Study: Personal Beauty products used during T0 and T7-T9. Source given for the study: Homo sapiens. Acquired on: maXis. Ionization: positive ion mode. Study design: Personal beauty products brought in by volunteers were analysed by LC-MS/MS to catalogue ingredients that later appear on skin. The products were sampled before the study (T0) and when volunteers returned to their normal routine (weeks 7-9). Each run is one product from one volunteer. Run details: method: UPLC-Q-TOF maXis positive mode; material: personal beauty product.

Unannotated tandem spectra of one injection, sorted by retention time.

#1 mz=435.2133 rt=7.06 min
Dominant [above 50% of base peak] | 435.2151
Minor [5-20%] | 224.0332,247.2435,248.2479,265.2593,266.2552,277.2156,341.2185,343.2155,345.2182,379.2698,392.2758,403.1825,403.8294,415.1901,416.3291,421.3579,433.2587
Trace [below 5%] | 321.8368,369.9202,397.6768

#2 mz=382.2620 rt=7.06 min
Dominant [above 50% of base peak] | 137.0887,324.3306
Major [20-50%] | 177.9756,257.2615,293.1508,323.1578,325.3326,332.2155,338.1261,352.2496
Minor [5-20%] | 163.1437,243.0569,265.1395
Trace [below 5%] | 252.2039,258.7816

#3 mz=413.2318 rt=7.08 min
Dominant [above 50% of base peak] | 148.9879,413.2307
Minor [5-20%] | 149.9899,150.9855,151.1071,167.0026,196.9326,260.0141,284.2871,285.1727,287.2276,305.1572,396.2744,408.2236,411.1449
Trace [below 5%] | 93.0684,150.9019,394.2626

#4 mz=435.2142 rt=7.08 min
Dominant [above 50% of base peak] | 435.2144
Minor [5-20%] | 99.0732,121.0996,122.1036,135.1126,137.1305,149.1390,163.0954,179.1709,219.1031,248.2509,251.0936,265.2666,266.2518,267.2639,321.1808,322.3004,326.2039,327.2409,391.2486,393.3355,424.3910

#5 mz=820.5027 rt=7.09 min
Dominant [above 50% of base peak] | 413.2346
Major [20-50%] | 429.1971
Minor [5-20%] | 148.9881,150.9898,166.9978,193.0076,223.2096,243.9533,247.2277,250.9362,301.9187,321.2036,408.2733,409.1991,409.2650,414.2383,430.2040,431.2411,435.2050,435.2258,435.2802,447.2108

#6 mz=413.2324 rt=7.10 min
Dominant [above 50% of base peak] | 148.9866,413.2330
Major [20-50%] | 149.0100,166.9987
Minor [5-20%] | 85.0977,123.9914,126.0788,149.9876,150.9919,313.1689,315.0822,324.3275,409.4861,409.8804,411.2500
Trace [below 5%] | 303.1880

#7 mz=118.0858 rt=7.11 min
Dominant [above 50% of base peak] | 118.0859
Minor [5-20%] | 78.2767

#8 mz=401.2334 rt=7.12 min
Dominant [above 50% of base peak] | 148.9871,401.2307
Major [20-50%] | 296.2976
Minor [5-20%] | 134.0773,146.0551,149.0131,150.9915,175.1599,240.2297,257.1472,297.2844,346.9867,399.3601
Trace [below 5%] | 299.3342,378.7170,391.2770

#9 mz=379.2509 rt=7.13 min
Dominant [above 50% of base peak] | 95.0856,97.0994,123.1143
Major [20-50%] | 81.0663,83.0832,109.1044,125.1409,137.1355,151.1466,179.1767,221.0767,235.2517,236.2377,250.0935,253.2471,254.2593,317.1504,340.8850
Minor [5-20%] | 96.0905,125.0853,145.8534,364.3101

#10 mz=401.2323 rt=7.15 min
Dominant [above 50% of base peak] | 148.9875,401.2364
Major [20-50%] | 296.2928
Minor [5-20%] | 149.0203,149.9902,164.9441,167.0042,177.1095,201.1258,211.1378,239.2415,241.2135,275.0818,297.2979,298.2964,299.3340,300.8217,319.0826,356.1748,362.2674,371.7351
Trace [below 5%] | 137.0492

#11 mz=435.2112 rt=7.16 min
Dominant [above 50% of base peak] | 435.2118
Minor [5-20%] | 97.0986,111.0839,115.1113,118.0822,181.1619,247.2374,248.2419,265.2564,266.2545,273.2745,281.2921,285.2437,309.2052,327.2071,339.2826,392.2565,394.2553,417.1926,417.2184,418.2016,433.2384

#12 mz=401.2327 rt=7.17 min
Dominant [above 50% of base peak] | 148.9881
Major [20-50%] | 296.2933,401.2345
Minor [5-20%] | 125.0029,153.0071,166.9975,292.1917,399.3080
Trace [below 5%] | 117.1378,149.9949,150.9837,190.0062,229.1474,229.2076,253.2515,271.2668,283.2592,293.1951,308.8811,346.1682,355.2072,399.3595

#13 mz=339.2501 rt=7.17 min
Dominant [above 50% of base peak] | 339.2540
Major [20-50%] | 113.1297,238.2153,285.1729,296.2933,316.3114,322.2935
Minor [5-20%] | 337.0998
Trace [below 5%] | 206.8468

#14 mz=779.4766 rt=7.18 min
Dominant [above 50% of base peak] | 148.9876,401.2336
Minor [5-20%] | 149.9845,150.9841,166.9951,243.0694,253.2469,283.1889,299.2890,380.2500,384.2534,398.2751,400.9582,402.2339,403.2299,404.2371,406.7030,409.0678,423.2131,427.2219,466.8878,701.4006

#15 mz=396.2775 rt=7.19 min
Dominant [above 50% of base peak] | 144.0382,253.2520,271.2610,396.2778
Major [20-50%] | 86.1020,95.0917,97.0672,109.0972,114.0896,122.9090,127.1435,147.1163,195.1197,254.2534,256.0354,265.2431,272.2615,283.0752,289.2744,296.3060,379.3434,394.3444

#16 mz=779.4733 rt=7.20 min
Dominant [above 50% of base peak] | 401.2351
Major [20-50%] | 148.9873
Minor [5-20%] | 87.0009,99.0832,99.8863,121.0625,135.1196,148.9606,149.9827,237.2253,250.2566,255.2662,265.2550,267.2738,311.2896,384.1949,391.2437,396.2808,402.2294,405.8374,411.2896,415.2529

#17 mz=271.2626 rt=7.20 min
Dominant [above 50% of base peak] | 211.2087,217.1244,229.2171,230.2172,248.2312,271.2624
Major [20-50%] | 89.0563,97.1024,101.0600,103.0740,111.1131,117.0969,139.1376,144.1105,151.1463,159.1438,193.2038,210.0010,247.2248,247.2560,252.2166,255.1709

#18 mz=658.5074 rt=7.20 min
Dominant [above 50% of base peak] | 339.2519
Major [20-50%] | 256.2613,279.2311,340.2533,459.2814,658.5109
Minor [5-20%] | 113.1319,135.1219,148.1187,163.1513,177.1067,222.1536,227.1355,261.2309,271.2635,323.2185,359.2577,361.2235,431.2335,449.2247,450.2177,641.4946

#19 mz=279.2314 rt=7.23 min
Dominant [above 50% of base peak] | 81.0786,82.0716,95.0834,107.0807,109.1026,123.1154,149.0055,159.1187,159.1362,160.1183,163.1081,244.2174,245.2281,261.2137,275.7181
Major [20-50%] | 96.0864,105.0660,151.1462,175.1464,187.1397,198.0110,223.1634

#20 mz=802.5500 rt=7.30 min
Dominant [above 50% of base peak] | 410.2927
Major [20-50%] | 411.2959,415.2474
Minor [5-20%] | 123.1146,144.0354,148.9861,267.2647,267.2996,393.3354,412.2926
Trace [below 5%] | 81.0661,93.0703,174.9070,284.2904,285.3506,358.1241,405.6569,410.3583,410.8956,412.3429,415.4693,424.0347

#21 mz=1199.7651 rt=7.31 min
Dominant [above 50% of base peak] | 415.2486
Minor [5-20%] | 148.9866,416.2516,807.5123,808.5064
Trace [below 5%] | 113.8624,149.0103,244.9697,294.9846,410.2947,411.2957,412.1774,413.8945,414.2747,416.3036,417.2432,418.2521,428.4304,809.4418,809.5070,825.5161,826.5123

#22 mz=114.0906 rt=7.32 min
Dominant [above 50% of base peak] | 114.0904
Minor [5-20%] | 89.8912,107.1691,109.6447

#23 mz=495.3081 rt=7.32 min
Dominant [above 50% of base peak] | 103.0498
Minor [5-20%] | 101.0699,102.9472,104.0421,133.0844,138.0936,287.1062,308.7166,342.2362,343.1673,350.1890,381.3281,462.4092
Trace [below 5%] | 312.1176,434.2354

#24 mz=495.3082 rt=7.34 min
Dominant [above 50% of base peak] | 103.0494
Major [20-50%] | 107.0724
Minor [5-20%] | 103.0219,104.0556,277.1260,386.2509,457.2170,471.1842,475.2797,475.3620,478.2618,490.2044
Trace [below 5%] | 265.0292

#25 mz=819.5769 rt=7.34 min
Dominant [above 50% of base peak] | 410.2945
Major [20-50%] | 411.2956
Minor [5-20%] | 95.0834,144.0341,148.9865,164.9668,166.1690,261.0281,268.2755,308.9647,393.2684,408.2797,409.1036,410.3565,413.4053,415.2483,431.2217,447.3997,449.2174,557.2160,577.9886
Trace [below 5%] | 427.3777

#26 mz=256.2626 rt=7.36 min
Dominant [above 50% of base peak] | 256.2607
Major [20-50%] | 89.0619,96.9457,144.1128,183.0852,186.1836,219.2090,237.2128
Minor [5-20%] | 164.9080,165.1277,187.1097,239.1765
Trace [below 5%] | 129.9428

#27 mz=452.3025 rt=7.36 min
Dominant [above 50% of base peak] | 352.3584
Minor [5-20%] | 109.0979,123.1118,133.0844,189.1493,224.1104,229.2194,235.1079,250.1935,353.3658,359.2348,360.2642,375.2615,395.2737,434.2728,450.2226
Trace [below 5%] | 353.2388,353.9192,449.2097,450.5507,450.7279

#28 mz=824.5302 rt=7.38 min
Dominant [above 50% of base peak] | 415.2475
Major [20-50%] | 148.9874,416.2512
Minor [5-20%] | 166.9961,342.2371,410.2894,411.3003,412.2913,412.3076,413.3016,417.2469,431.2169,432.2171,433.2449,437.2289,449.2209,450.2243,557.2094
Trace [below 5%] | 137.1374,290.9524,308.9611,380.8468

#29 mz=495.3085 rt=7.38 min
Dominant [above 50% of base peak] | 103.0504
Major [20-50%] | 103.0746,147.1162,306.1615
Minor [5-20%] | 103.1066,104.0515,104.0698,243.2148,283.1618,311.2878,359.2384,374.3261,384.2257,398.2514,435.2136,437.2939,465.1920,480.2637
Trace [below 5%] | 312.1351

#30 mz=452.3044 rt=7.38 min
Dominant [above 50% of base peak] | 352.3596
Major [20-50%] | 171.1414,179.1735,199.1259,201.1875,267.2670,322.2932,323.2146,341.2659,342.2398,433.4321,434.2230,436.2469,450.3564

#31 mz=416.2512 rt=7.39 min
Dominant [above 50% of base peak] | 148.9874
Minor [5-20%] | 149.9914,166.9970,416.2494
Trace [below 5%] | 103.0461,118.9499,147.8501,150.9751,150.9947,165.1634,166.9772,167.9729,218.1565,219.1030,235.0834,243.1559,286.2882,299.2540,323.3004,333.2088,403.0065,414.4244

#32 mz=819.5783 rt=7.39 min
Dominant [above 50% of base peak] | 410.2924
Major [20-50%] | 411.2953,415.2475
Minor [5-20%] | 95.0853,114.0853,144.0292,148.9849,267.2677,285.2599,341.2344,410.3600,410.3696,411.0963,411.3392,412.2910,416.2436,431.2184,432.2120,449.2201,449.2493,539.8863,689.9899

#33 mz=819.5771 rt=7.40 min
Dominant [above 50% of base peak] | 410.2936
Major [20-50%] | 267.2670,411.2983
Minor [5-20%] | 115.1132,137.1328,144.0308,148.9876,270.1740,347.1006,357.0639,359.2498,398.4300,415.2507,431.2132,438.5004,449.2212,565.9550,725.8120
Trace [below 5%] | 135.1125,146.0259,410.2101,432.2162

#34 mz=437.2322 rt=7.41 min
Dominant [above 50% of base peak] | 437.2274
Major [20-50%] | 95.0822,267.2656
Minor [5-20%] | 81.0714,91.9098,109.0979,152.9528,169.1964,181.1990,250.2576,268.2657,278.2656,295.2237,311.2942,316.2298,330.2867,363.3080,389.1750,428.4221
Trace [below 5%] | 115.8781,312.1949,434.7078

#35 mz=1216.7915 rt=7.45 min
Dominant [above 50% of base peak] | 415.2488
Major [20-50%] | 437.2289,807.5020
Minor [5-20%] | 148.9867,323.2307,410.2939,416.2521,431.2153,432.2150,449.2240,450.2284,557.2043,808.5151,824.5280,829.4889
Trace [below 5%] | 157.1188,417.2490,823.4717,824.4700,825.4822,825.5373,1054.8594

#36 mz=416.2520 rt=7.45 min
Dominant [above 50% of base peak] | 148.9877
Minor [5-20%] | 167.0006,169.0000,416.2529
Trace [below 5%] | 105.0741,148.8526,149.1778,149.9863,150.9824,151.0143,151.1609,163.0751,235.7454,281.1050,281.2383,283.2623,286.2749,299.2613,321.2769,392.0197,400.3093,412.3712

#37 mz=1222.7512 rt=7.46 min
Dominant [above 50% of base peak] | 437.2299
Major [20-50%] | 438.2332
Minor [5-20%] | 415.2461,439.2351,829.4898,830.4888,831.4977
Trace [below 5%] | 85.9821,143.0075,349.6982,374.4571,416.2483,417.2514,419.2528,436.4215,440.2250,441.2259,457.2256,809.5045,811.4738,824.4731,832.4790

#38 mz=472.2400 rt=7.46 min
Dominant [above 50% of base peak] | 449.2256
Major [20-50%] | 148.9874,164.9514,323.2301,341.2332,349.2151,431.2218,432.2265,467.2346
Minor [5-20%] | 143.0622,149.9607,203.1294,241.1359,267.2736,329.8859,342.2353,359.2421,360.2491,415.2438,431.4231,433.2151,451.2134

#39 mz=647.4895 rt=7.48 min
Dominant [above 50% of base peak] | 237.2203,267.2677
Major [20-50%] | 101.1019,109.1042,111.0795,111.1214,121.0996,143.1122,149.1317,157.1213,168.1431,178.1718,237.2466,255.2303,256.2357,268.2731,290.1461,375.2569,376.2404,393.2636
Minor [5-20%] | 110.9015,238.2206

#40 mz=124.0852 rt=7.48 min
Dominant [above 50% of base peak] | 123.1207,124.0850
Minor [5-20%] | 124.1486

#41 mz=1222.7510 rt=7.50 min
Dominant [above 50% of base peak] | 437.2297
Major [20-50%] | 829.4842
Minor [5-20%] | 415.2482,438.2347,439.2329,830.4968
Trace [below 5%] | 121.9828,148.9958,328.6810,416.2580,417.2498,418.2572,431.2126,437.8264,440.4468,440.8015,637.4021,790.0018,809.5159,824.5342,831.4965,832.4873

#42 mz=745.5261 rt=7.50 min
Dominant [above 50% of base peak] | 102.0376,353.2625,451.8218
Major [20-50%] | 135.0433,148.9836,177.1278,178.0550,289.0938,315.2690,333.1835,340.2092,349.2597,351.2487,356.2868,415.2466,610.8672,729.5072,743.5455
Minor [5-20%] | 351.1272,353.3098,643.4493
Trace [below 5%] | 109.9405

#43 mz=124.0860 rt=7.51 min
Dominant [above 50% of base peak] | 124.0841
Minor [5-20%] | 91.0295

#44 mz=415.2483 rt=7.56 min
Dominant [above 50% of base peak] | 148.9868,415.2467
Minor [5-20%] | 149.9928,166.9966,233.8144,268.2726,270.2871,413.2847,413.3185
Trace [below 5%] | 134.0311,150.8874,150.9802,151.1855,165.8234,184.2142,233.1431,286.2752,287.2919,395.3374

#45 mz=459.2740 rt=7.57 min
Dominant [above 50% of base peak] | 459.2785
Major [20-50%] | 179.1365,193.0107,194.0172,311.2948,415.2453,457.3511
Minor [5-20%] | 109.0876,148.9862,193.0345,278.1101,349.2266,375.0848,416.2555,441.3113,457.3153
Trace [below 5%] | 348.0795

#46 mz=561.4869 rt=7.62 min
Dominant [above 50% of base peak] | 114.0854,161.1313,263.2332,281.2519,561.4930
Major [20-50%] | 97.1044,125.0940,149.1342,151.1097,165.1712,167.1457,169.1474,181.1564,183.1687,193.1569,199.1710,219.2082,239.1982,264.2399,375.2888,411.2137,459.2900

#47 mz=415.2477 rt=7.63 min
Dominant [above 50% of base peak] | 148.9878,415.2500
Major [20-50%] | 167.0006,413.3251
Minor [5-20%] | 95.0913,135.1150,143.8934,149.9914,160.1109,163.0422,177.1570,195.0264,203.1749,219.1003,247.2279,269.2731,284.2739,287.2784,297.2565,310.7847,339.2845,357.3077

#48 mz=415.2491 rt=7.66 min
Dominant [above 50% of base peak] | 148.9881,413.3239
Major [20-50%] | 415.2490
Minor [5-20%] | 119.9017,137.1074,149.0160,150.9852,153.0593,166.9987,291.1530
Trace [below 5%] | 284.2004,286.2758,304.2866,307.2588,357.3012,358.3053,364.1466,378.9295,409.4743,412.2144,413.2241,413.3791

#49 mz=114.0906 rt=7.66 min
Dominant [above 50% of base peak] | 114.0912
Minor [5-20%] | 96.0943,101.4702

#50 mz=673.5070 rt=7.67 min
Dominant [above 50% of base peak] | 140.1503,263.2374,281.2448,282.2525
Major [20-50%] | 97.0990,112.1192,123.1151,125.1339,129.0901,135.1128,139.1114,151.1472,163.1439,167.1794,171.1417,179.1457,211.1711,225.1894,239.1953,245.2259,264.2387,267.2704

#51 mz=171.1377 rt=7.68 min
Dominant [above 50% of base peak] | 171.1402
Major [20-50%] | 93.0686
Minor [5-20%] | 101.0552,114.0897,115.0729,138.9817,148.9742

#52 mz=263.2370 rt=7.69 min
Dominant [above 50% of base peak] | 81.0698,83.0834,87.0770,95.0874,131.0831,133.0984,139.0393,175.1650,189.1688,245.2318,246.2319
Major [20-50%] | 93.0743,141.1263,149.1246,247.2249

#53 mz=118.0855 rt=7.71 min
Dominant [above 50% of base peak] | 118.0856
Minor [5-20%] | 84.0338

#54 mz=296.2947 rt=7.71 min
Dominant [above 50% of base peak] | 296.2936
Minor [5-20%] | 82.9529,109.1064,111.1195,114.0864,135.1197,149.0955,169.0235,170.1520,177.2180,181.1645,185.1707,240.2356,244.1089,255.2282,263.2332,265.2562,275.2531
Trace [below 5%] | 247.2405

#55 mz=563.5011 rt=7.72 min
Dominant [above 50% of base peak] | 83.0888,97.0986,245.2238,263.2391,281.2539,437.2304
Major [20-50%] | 105.0681,111.1153,125.0963,129.0900,137.1353,147.1188,157.1240,164.1586,181.1618,221.2183,310.3189,451.2394,545.4769,546.4896,560.3869,561.8535

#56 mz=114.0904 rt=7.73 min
Dominant [above 50% of base peak] | 114.0919

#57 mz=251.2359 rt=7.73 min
Dominant [above 50% of base peak] | 251.2340
Major [20-50%] | 95.0854,97.1024,109.1042,121.0231,129.0290,129.1261,135.1173,139.0380,165.1687,204.0742,210.0874
Minor [5-20%] | 121.1106,233.2356

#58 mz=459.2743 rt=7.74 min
Dominant [above 50% of base peak] | 193.0164,459.2738
Major [20-50%] | 89.0601,124.0822,163.1387,231.7912,280.1927,311.2843,312.3076,325.2088,415.2711,416.2515,443.2050,457.3134,457.3480
Minor [5-20%] | 356.8126,443.3181,455.7393,456.4229

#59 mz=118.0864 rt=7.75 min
Dominant [above 50% of base peak] | 118.0859
Minor [5-20%] | 84.9438
Trace [below 5%] | 89.9064

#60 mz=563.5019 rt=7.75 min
Dominant [above 50% of base peak] | 83.0924,133.0524,139.1072,171.1532,185.1571,263.2360,281.2422,311.2405,437.2362,561.4745
Major [20-50%] | 95.0854,97.0975,111.1174,123.1119,149.1318,163.1503,199.1647,207.1726,211.1665,290.9527,561.3715,561.4150

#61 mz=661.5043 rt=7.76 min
Dominant [above 50% of base peak] | 99.0614,111.1194,153.1301,251.2345,267.2704,269.2438,515.3666,659.2805
Major [20-50%] | 95.0816,101.0700,177.1147,221.1473,226.9468,252.2387,269.2731,332.2083,335.2226,420.2936,437.2570,584.9161,658.6213,659.4941

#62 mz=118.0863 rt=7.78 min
Dominant [above 50% of base peak] | 118.0858
Minor [5-20%] | 91.6053
Trace [below 5%] | 98.6623

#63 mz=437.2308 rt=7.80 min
Dominant [above 50% of base peak] | 437.2306
Minor [5-20%] | 97.1046,267.2681,268.2705,311.2913
Trace [below 5%] | 95.0867,125.1387,137.0633,138.1337,197.1871,249.2611,267.3068,273.3109,312.2988,313.3032,367.2835,378.2723,405.3457,422.2406,433.4416,435.2657,435.3103
